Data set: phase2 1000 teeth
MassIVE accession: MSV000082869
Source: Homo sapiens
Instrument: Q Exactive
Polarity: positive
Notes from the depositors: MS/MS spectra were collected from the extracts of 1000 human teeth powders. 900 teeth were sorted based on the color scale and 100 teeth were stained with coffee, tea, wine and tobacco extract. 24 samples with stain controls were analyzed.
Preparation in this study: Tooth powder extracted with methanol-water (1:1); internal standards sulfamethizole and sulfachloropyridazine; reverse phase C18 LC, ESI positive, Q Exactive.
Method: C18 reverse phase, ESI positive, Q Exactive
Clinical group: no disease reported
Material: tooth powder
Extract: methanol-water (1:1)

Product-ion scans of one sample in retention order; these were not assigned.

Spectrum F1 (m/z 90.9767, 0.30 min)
77.9688 (62), 79.0181 (104), 80.0346 (91), 81.0334 (376), 90.9766 (999)

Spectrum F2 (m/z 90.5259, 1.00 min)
79.0181 (999), 88.0233 (442)

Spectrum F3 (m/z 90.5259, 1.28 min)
79.0181 (999), 88.0233 (543)

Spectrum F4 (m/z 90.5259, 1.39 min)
79.0181 (999), 88.0233 (478)

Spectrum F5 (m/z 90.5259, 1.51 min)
76.5155 (187), 79.0181 (999), 88.0233 (450), 90.5257 (21)

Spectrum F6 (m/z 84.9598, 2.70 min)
82.8922 (22), 84.9599 (999)

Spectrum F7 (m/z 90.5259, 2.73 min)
76.5155 (327), 79.0181 (999), 85.1353 (70), 88.0233 (659), 88.4482 (59)

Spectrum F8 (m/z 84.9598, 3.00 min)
84.9599 (999), 85.0398 (303), 85.0478 (103), 85.0763 (270), 85.0842 (49)

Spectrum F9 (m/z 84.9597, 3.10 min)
84.9598 (999), 85.0286 (57), 85.0398 (368), 85.0476 (58), 85.0761 (339), 85.0843 (106)

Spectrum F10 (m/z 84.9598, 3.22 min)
77.9518 (22), 84.9599 (999)

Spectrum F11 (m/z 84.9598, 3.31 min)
84.9110 (27), 84.9598 (999), 85.0285 (46), 85.0397 (336), 85.0477 (97), 85.0762 (315)

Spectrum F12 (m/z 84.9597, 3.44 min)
84.9598 (999), 85.0396 (291), 85.0475 (43), 85.0762 (327)
